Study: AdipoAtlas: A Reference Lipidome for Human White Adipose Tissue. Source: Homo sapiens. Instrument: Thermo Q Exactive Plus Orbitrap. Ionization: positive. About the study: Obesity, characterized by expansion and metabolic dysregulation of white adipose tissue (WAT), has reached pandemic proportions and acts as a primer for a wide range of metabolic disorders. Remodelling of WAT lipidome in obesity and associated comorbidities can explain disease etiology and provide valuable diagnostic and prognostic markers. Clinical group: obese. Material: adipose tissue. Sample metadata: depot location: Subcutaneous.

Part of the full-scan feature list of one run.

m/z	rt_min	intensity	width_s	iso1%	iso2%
348.723	3.94	1.1e6	3	37	-
653.427	3.94	1.1e6	2	70	-
496.348	3.94	9.3e5	2	21	-
675.440	3.94	8.8e5	2	56	-
501.304	3.94	8.7e5	2	-	-
235.012	3.94	7.7e5	2	-	-
754.576	3.94	7.7e5	2	-	-
631.414	3.94	7.6e5	2	58	-
748.528	3.94	7.4e5	2	39	-
746.510	3.94	7.1e5	3	-	-
321.290	3.94	6.4e5	3	-	-
764.522	3.94	6.1e5	2	44	-
718.539	3.94	6.1e5	3	-	-
689.456	3.94	5.8e5	2	-	-
228.244	3.94	5.6e5	2	-	-
738.543	3.94	5.2e5	3	-	-
326.378	3.94	5.1e5	3	-	-
184.145	3.94	4.6e5	2	-	-
390.733	3.94	4.6e5	2	57	-
674.512	3.94	4.5e5	3	-	-
698.512	3.94	4.5e5	3	-	-
212.074	3.95	3.4e6	26	-	-
165.077	3.95	2.0e6	4	-	-
223.064	3.95	7.5e5	3	-	-
368.425	3.98	1.1e6	3	-	-
696.438	3.98	9.6e5	3	-	-
701.393	3.98	6.2e5	3	-	-
155.974	3.98	4.8e5	3	-	-
399.246	3.99	2.5e6	4	41	-
209.201	3.99	2.2e6	4	13	-
740.522	3.99	2.0e6	5	50	-
726.545	3.99	1.5e6	4	59	-
239.212	3.99	1.4e6	4	11	-
766.538	3.99	1.2e6	6	45	-
206.140	3.99	1.1e6	10	11	-
180.124	3.99	9.9e5	3	-	-
152.118	3.99	8.5e5	3	-	-
722.511	3.99	6.8e5	5	-	-
332.331	3.99	6.8e5	3	-	-
780.459	3.99	6.3e5	3	-	-
272.259	3.99	6.2e5	3	-	-
340.394	3.99	6.1e5	3	-	-
326.378	3.99	5.7e5	3	-	-
208.156	3.99	5.2e5	10	-	-
390.733	3.99	5.2e5	3	34	-
201.017	3.99	4.6e5	9	-	-
768.554	4.00	3.3e6	4	44	-
752.559	4.00	2.6e6	7	53	-
728.559	4.00	2.4e6	5	45	-
742.539	4.00	2.3e6	5	38	-
750.543	4.00	2.0e6	4	40	-
730.575	4.00	1.5e6	7	42	-
653.427	4.00	1.1e6	8	65	-
674.512	4.00	8.7e5	6	30	-
233.151	4.00	7.9e5	9	-	-
245.151	4.00	5.3e5	3	-	-
748.528	4.00	4.9e5	4	-	-
220.156	4.00	4.8e5	3	-	-
770.570	4.00	4.7e5	6	-	-
667.443	4.00	4.7e5	8	-	-
754.576	4.00	4.5e5	5	-	-
175.985	4.02	2.5e6	4	-	-
306.279	4.02	1.4e6	4	-	-
316.212	4.02	6.8e5	4	22	-
748.576	4.02	4.7e5	8	-	-
298.337	4.03	4.8e5	4	-	-
716.523	4.06	2.7e6	8	43	-
298.338	4.06	6.8e5	5	-	-
169.109	4.08	1.2e6	7	-	-
194.140	4.08	1.1e6	11	-	-
155.129	4.08	8.8e5	6	-	-
208.119	4.08	6.0e5	11	-	-
191.129	4.08	5.8e5	10	-	-
183.124	4.08	5.8e5	6	-	-
170.129	4.08	5.0e5	9	-	-
204.994	4.08	4.9e5	9	-	-
220.120	4.08	4.6e5	10	-	-
336.290	4.08	3.4e6	4	21	-
186.996	4.08	2.1e6	5	-	-
312.363	4.08	1.6e6	4	22	-
711.567	4.08	1.2e6	6	46	8
222.055	4.08	1.2e6	2	-	-
268.999	4.08	1.1e6	5	-	-
164.921	4.08	1.0e6	4	-	-
675.942	4.08	9.0e5	8	-	-
203.996	4.08	8.7e5	9	-	-
342.373	4.08	8.5e5	2	35	-
202.975	4.08	8.0e5	4	-	-
745.419	4.08	7.6e5	3	-	-
690.507	4.08	7.0e5	5	-	-
369.384	4.08	6.4e5	4	-	-
222.005	4.08	6.3e5	6	-	-
284.973	4.08	6.0e5	4	-	-
201.997	4.08	5.8e5	9	22	-
740.464	4.08	5.3e5	3	-	-
829.441	4.08	5.3e5	3	-	-
287.110	4.08	5.3e5	3	-	-
312.326	4.08	5.0e5	4	-	-
240.028	4.08	4.9e5	3	-	-
202.969	4.08	4.9e5	5	-	-
761.393	4.08	4.7e5	3	-	-
167.129	4.09	1.7e6	16	11	-
150.103	4.09	5.5e5	10	-	-
270.316	4.12	6.6e5	2	-	-
175.098	4.13	1.1e6	6	9	-
282.155	4.15	8.2e5	3	-	-
165.114	4.16	3.1e6	15	-	-
192.124	4.16	2.2e6	6	11	-
178.109	4.16	2.0e6	16	-	-
190.109	4.16	1.8e6	13	-	-
177.114	4.16	1.5e6	10	-	-
167.093	4.16	1.4e6	19	-	-
176.093	4.16	1.3e6	11	12	18
175.098	4.16	1.2e6	3	-	-
204.125	4.16	1.1e6	6	-	-
179.129	4.16	1.1e6	4	-	-
154.098	4.16	1.1e6	19	-	-
217.120	4.16	8.5e5	6	-	-
728.559	4.16	8.4e5	3	-	-
231.135	4.16	7.9e5	6	-	-
189.114	4.16	7.5e5	22	-	-
164.093	4.16	7.3e5	6	-	-
219.135	4.16	7.0e5	11	-	-
183.088	4.16	5.8e5	11	-	-
193.109	4.16	5.7e5	6	-	-
216.125	4.16	5.6e5	9	-	-
218.140	4.16	5.3e5	9	-	-
206.104	4.16	5.3e5	13	-	-
194.104	4.16	5.0e5	6	-	-
229.120	4.16	4.9e5	16	-	-
243.135	4.16	4.8e5	9	-	-
205.120	4.16	4.8e5	3	-	-
168.113	4.16	4.7e5	6	-	-
156.113	4.16	4.6e5	6	-	-
184.108	4.16	4.4e5	6	-	-
162.103	4.17	5.8e5	9	-	-
173.082	4.17	5.3e5	9	-	-
214.109	4.17	4.8e5	3	-	-
493.248	4.20	1.6e6	2	-	-
675.440	4.20	1.3e6	3	78	-
740.464	4.20	1.1e6	2	37	-
653.427	4.20	1.0e6	3	68	-
222.055	4.20	9.3e5	2	-	-
235.012	4.20	8.7e5	3	-	-
222.005	4.20	7.5e5	2	-	-
824.485	4.20	6.6e5	3	34	-
689.456	4.20	6.3e5	2	-	-
320.958	4.20	6.3e5	3	-	-
411.234	4.20	5.9e5	4	-	-
287.110	4.20	5.5e5	2	-	-
315.964	4.20	5.4e5	7	-	-
184.145	4.20	5.2e5	3	-	-
697.453	4.20	4.7e5	3	74	-
342.373	4.20	4.6e5	2	-	-
829.440	4.20	4.4e5	3	-	-
256.300	4.22	9.4e5	4	-	-
161.082	4.26	1.6e6	7	-	-
493.248	4.26	1.1e6	3	-	-
222.055	4.26	8.9e5	5	-	-
740.464	4.26	7.7e5	3	-	-
298.347	4.27	2.5e6	3	19	-
183.062	4.27	2.2e6	3	13	13
179.093	4.27	1.3e6	5	-	-
724.528	4.27	1.1e6	3	43	-
718.539	4.27	9.7e5	3	-	-
268.999	4.27	9.2e5	4	-	-
235.013	4.27	8.4e5	3	-	-
302.196	4.27	8.3e5	3	21	-
217.120	4.27	8.2e5	3	-	-
744.554	4.27	8.1e5	3	-	-
182.032	4.27	7.9e5	3	-	-
746.570	4.27	7.1e5	3	-	-
411.234	4.27	6.8e5	3	21	-
702.544	4.27	6.7e5	3	-	-
164.921	4.27	6.7e5	4	-	-
752.559	4.27	6.5e5	3	-	-
216.125	4.27	5.8e5	3	-	-
370.736	4.27	5.5e5	3	36	-
222.005	4.27	5.4e5	3	-	-
297.991	4.27	5.4e5	3	-	-
284.331	4.27	4.9e5	3	-	-
423.737	4.27	4.7e5	3	31	-
168.113	4.27	4.7e5	3	-	-
156.113	4.27	4.5e5	3	-	-
716.523	4.27	4.4e5	3	-	-
700.528	4.27	4.4e5	3	-	-
379.249	4.27	3.5e6	3	35	-
165.114	4.27	3.4e6	3	9	-
192.125	4.27	2.3e6	3	11	5
178.109	4.27	2.1e6	3	9	11
167.129	4.27	2.0e6	3	9	-
190.109	4.27	1.9e6	3	9	-
675.440	4.27	1.4e6	3	65	-
176.093	4.27	1.3e6	3	9	-
204.125	4.27	1.3e6	3	13	-
206.140	4.27	1.2e6	3	-	-
194.140	4.27	1.2e6	3	12	-
179.129	4.27	1.2e6	3	11	-
175.098	4.27	1.1e6	3	11	10
169.109	4.27	1.1e6	3	-	-
